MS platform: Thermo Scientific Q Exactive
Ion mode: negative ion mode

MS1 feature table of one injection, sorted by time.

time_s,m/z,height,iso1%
1063,695.006,3.9e5,-
1063,956.489,3.4e5,-
1063,412.993,3.2e5,-
1063,511.027,3.1e5,-
1063,390.000,2.8e5,-
1063,469.360,5.5e5,-
1063,788.990,4.5e5,-
1064,73.029,5.2e5,-
1064,892.028,4.7e5,-
1064,928.033,4.3e5,-
1064,851.026,3.9e5,-
1064,800.471,3.9e5,-
1064,927.973,3.2e5,-
1064,139.728,2.4e5,-
1064,305.228,8.3e5,-
1064,624.484,7.6e5,-
1064,676.966,6.5e5,-
1064,561.976,5.1e5,-
1064,603.974,5.1e5,-
1064,387.319,5.0e5,-
1064,915.487,3.8e5,-
1064,838.980,3.4e5,-
1064,223.148,9.3e5,-
1064,733.015,6.4e5,-
1064,669.479,5.0e5,-
1064,583.482,4.9e5,-
1064,784.498,3.9e5,-
1064,424.983,2.8e5,-
1064,469.343,2.5e5,-
1064,816.969,2.4e5,-
1065,776.008,1.6e6,-
1065,653.004,1.2e6,31
1065,142.321,3.7e5,-
1065,895.019,1.2e6,-
1065,824.997,6.3e5,-
1065,616.999,4.4e5,-
1065,854.018,3.9e5,-
1065,748.987,3.6e5,-
1065,906.999,3.6e5,-
1065,693.964,3.3e5,-
1065,841.472,3.2e5,-
1065,911.995,2.9e5,-
1065,569.007,1.3e6,-
1065,783.996,6.1e5,-
1065,594.962,5.4e5,-
1065,865.998,5.0e5,-
1065,755.475,4.2e5,-
1065,767.455,3.3e5,-
1065,520.974,3.1e5,-
1065,870.994,2.8e5,-
1065,542.480,2.6e5,-
1065,918.981,1.6e6,39
1065,713.973,8.9e5,47
1065,635.963,5.8e5,58
1065,701.992,5.5e5,61
1065,942.941,4.5e5,-
1065,882.473,3.6e5,-
1065,612.504,3.1e5,-
1065,837.478,2.9e5,-
1065,726.453,2.6e5,-
1065,142.085,2.6e5,-
1066,387.274,1.1e6,-
1066,742.993,5.7e5,61
1066,626.945,5.1e5,-
1066,848.958,4.6e5,-
1066,666.984,4.3e5,-
1066,807.956,3.9e5,-
1066,673.473,3.8e5,-
1066,718.468,3.4e5,-
1066,643.979,3.2e5,-
1066,592.969,3.2e5,-
1066,402.745,2.7e5,-
1066,828.990,1.3e6,-
1066,631.970,1.0e6,-
1066,541.979,8.4e5,-
1066,934.954,8.0e5,35
1066,795.975,6.7e5,-
1066,650.988,5.5e5,-
1066,766.956,5.2e5,-
1066,660.990,3.9e5,42
1066,386.737,3.5e5,-
1066,553.960,3.4e5,-
1066,877.978,3.1e5,-
1066,893.953,2.9e5,-
1066,570.010,2.7e5,-
1066,403.261,2.6e5,-
1066,830.990,2.6e5,-
1066,770.948,1.4e6,-
1066,852.952,1.1e6,-
1066,598.955,8.5e5,-
1066,606.999,6.4e5,-
1066,304.821,6.4e5,-
1066,803.963,6.1e5,-
1066,141.967,6.0e5,-
1066,643.950,5.8e5,-
1066,684.952,5.3e5,-
1066,486.983,5.2e5,-
1066,860.939,4.7e5,-
1066,721.959,4.1e5,-
1066,525.999,3.5e5,-
1066,554.991,3.3e5,-
1066,796.476,3.1e5,-
1066,677.464,3.1e5,-
1066,774.941,2.9e5,-
1066,591.468,2.9e5,-
1066,726.950,2.7e5,-
1066,733.940,2.7e5,85
1067,680.958,1.3e6,23
1067,239.997,1.2e6,-
1067,222.893,7.6e5,-
1067,630.960,5.9e5,-
1067,144.025,4.8e5,-
1067,889.960,4.1e5,-
1067,759.469,3.7e5,-
1067,958.915,3.4e5,-
1067,794.966,3.3e5,-
1067,569.963,3.3e5,-
1067,804.462,2.5e5,-
1067,950.928,4.5e5,-
1067,756.952,4.4e5,-
1067,730.935,3.2e5,-
1067,845.964,2.6e5,-
1067,512.959,2.5e5,-
1067,665.986,7.9e5,-
1067,254.968,7.7e5,-
1067,639.956,5.1e5,-
1067,725.953,5.1e5,-
1067,696.933,5.0e5,-
1067,240.973,3.7e5,-
1067,771.949,3.7e5,-
1067,632.958,3.7e5,-
1067,549.966,3.4e5,-
1067,406.002,2.9e5,-
1067,853.953,2.8e5,-
1068,568.986,1.4e6,10
1068,458.967,1.4e6,-
1068,606.942,1.3e6,9
1068,240.992,1.3e6,-
1068,462.938,9.6e5,-
1068,561.976,7.3e5,-
1068,544.941,6.9e5,-
1068,540.970,6.7e5,-
1068,591.971,6.7e5,-
1068,712.964,5.6e5,-
1068,778.935,5.4e5,-
1068,222.910,5.0e5,-
1068,729.947,4.9e5,-
1068,868.925,4.8e5,-
1068,632.470,4.2e5,-
1068,427.965,3.5e5,-
1068,666.962,3.4e5,-
1068,681.458,3.0e5,-
1068,728.938,3.0e5,-
1068,570.961,3.0e5,-
1068,708.947,2.9e5,-
1068,471.956,2.7e5,-
1068,622.973,2.7e5,-
1068,181.088,2.5e5,-
1068,690.923,2.4e5,-
1068,240.998,2.4e5,-
1068,376.964,1.6e6,8
1068,94.981,1.5e6,-
1068,78.959,1.2e6,-
1068,223.146,5.5e5,-
1068,614.930,4.7e5,-
1068,786.922,4.7e5,-
1068,674.950,4.6e5,-
1068,704.919,4.2e5,-
1068,305.225,4.2e5,-
1068,510.963,2.5e5,-
1068,550.951,2.4e5,-
1068,201.020,2.3e5,-
1068,647.943,2.3e5,-
1068,387.316,2.1e5,-
1068,524.939,1.0e6,-
1068,294.961,9.8e5,-
1068,584.959,5.5e5,-
1068,622.916,4.3e5,-
1068,520.945,3.4e5,-
1068,560.915,3.3e5,-
1068,502.957,3.0e5,-
1068,404.979,2.9e5,-
1068,651.937,2.8e5,-
1068,540.913,2.6e5,-
1068,724.920,2.2e5,-
1068,876.912,2.0e5,-
1069,434.949,5.4e5,-
1069,222.895,4.3e5,-
1069,265.075,3.1e5,-
1069,98.975,2.6e5,-
1069,460.965,2.4e5,-
1069,142.324,2.4e5,-
1069,262.877,2.0e5,-
1069,442.935,7.0e5,-
1069,466.954,6.6e5,-
1069,358.953,5.7e5,-
1069,280.985,4.9e5,-
1069,592.946,3.4e5,-
1069,396.909,3.1e5,-
1069,646.935,2.7e5,-
1069,542.968,2.4e5,-
1069,484.920,2.2e5,-
1069,223.124,1.0e6,-
1069,305.189,5.9e5,-
1069,516.951,5.7e5,-
1069,213.086,4.9e5,-
1069,137.028,2.8e5,-
1069,648.929,2.3e5,-
1069,630.903,2.1e5,-
1069,482.928,1.9e5,-
1069,459.970,1.9e5,-
1069,171.028,1.8e5,-
1069,120.017,3.6e5,-
1069,478.912,2.3e5,-
1069,143.108,2.3e5,-
1069,564.931,2.1e5,-
1070,196.983,1.5e6,-
1070,222.916,7.9e5,-
1070,450.980,7.7e5,13
1070,197.049,6.8e5,-
1070,548.957,6.1e5,-
1070,166.984,5.6e5,-
1070,180.038,4.5e5,-
1070,346.956,2.1e5,-
1070,283.961,1.9e5,-
1070,298.932,1.3e6,-
1070,384.951,7.7e5,-
1070,360.933,6.1e5,-
1070,532.926,2.6e5,-
1070,380.935,1.2e6,-
1070,276.950,8.9e5,-
1070,302.948,7.2e5,-
1070,100.010,4.9e5,-
1070,278.929,4.6e5,-
1070,227.005,3.3e5,-
1070,450.923,3.2e5,-
1070,417.322,3.0e5,-
1070,510.943,3.0e5,-
1070,494.970,3.0e5,-
1070,314.906,2.1e5,-
1070,390.295,1.9e5,-
1071,156.929,4.8e5,-
1071,114.980,3.8e5,-
1071,159.965,2.7e5,-
1071,400.925,1.9e5,-
1071,196.994,4.2e5,-
1071,329.988,3.6e5,-
1071,468.946,2.8e5,-
1071,162.940,5.1e5,-
1071,195.051,2.9e5,-
1071,566.924,2.0e5,-
1072,368.977,1.3e6,-
1072,154.062,3.4e5,-
1072,232.979,3.2e5,-
1072,82.003,3.0e5,-
1072,97.000,2.9e5,-
1072,386.943,2.9e5,-
1072,114.936,2.0e5,-
1072,346.938,1.9e5,-
1072,345.962,1.9e5,-
1072,138.020,1.8e5,-
1072,115.040,7.0e5,-
1072,140.890,2.9e5,-
1072,304.858,2.0e5,-
1072,154.947,2.7e5,-
1072,134.048,1.9e5,-
1072,145.971,1.8e5,-
1073,220.945,8.7e5,-
1073,101.981,6.8e5,-
1073,368.920,3.6e5,-
1073,286.974,1.6e6,-
1073,131.083,8.9e5,-
1073,352.946,6.1e5,-
1073,116.072,5.9e5,-
1073,179.976,3.0e5,-
1073,402.917,2.2e5,-
1073,76.970,2.2e5,-
1073,172.958,1.1e6,-
1073,389.291,7.4e5,-
1073,270.943,6.9e5,-
1073,156.005,2.8e5,-
1073,82.003,2.0e5,-
1074,116.929,1.0e6,-
1074,141.147,4.3e5,-
1074,286.917,4.0e5,-
1074,188.939,2.5e5,-
1074,158.939,2.4e5,-
1074,258.987,4.9e5,-
1074,310.935,2.5e5,-
1074,180.977,1.8e5,-
1075,200.955,6.8e5,-
1075,144.976,4.6e5,-
1075,194.906,3.8e5,-
1075,304.940,3.6e5,-
1075,96.940,2.8e5,-
1075,261.979,2.4e5,-
1075,136.991,1.9e5,-
1075,105.989,6.3e5,-
1075,86.000,4.9e5,-
1075,97.000,3.3e5,-
1075,114.936,2.3e5,-
1075,299.006,2.2e5,-
1075,115.076,3.1e5,-
1075,99.038,2.7e5,-
1075,98.974,2.7e5,-
1075,76.970,2.4e5,-
1076,171.103,1.8e5,-
1076,141.082,1.3e6,-
1076,217.003,8.6e5,-
1076,100.986,6.8e5,-
1076,162.960,5.4e5,-
1076,123.902,2.5e5,-
1076,174.993,2.3e5,-
1076,140.954,1.4e6,5
1076,222.913,2.9e5,-
1076,122.033,1.9e5,-
1077,86.000,4.5e5,-
1077,240.947,2.9e5,-
1077,141.080,1.2e6,-
1077,89.024,1.2e6,-
1077,140.951,1.0e6,6
1077,130.087,9.2e5,-
1077,129.056,4.2e5,-
1077,95.980,2.9e5,-
1077,76.970,2.2e5,-
1077,133.014,2.0e5,-
1077,194.947,9.5e5,-
1077,156.001,6.4e5,-
1077,112.986,5.4e5,-
1077,174.947,4.7e5,-
1077,101.061,2.4e5,-
1077,255.233,2.3e5,-
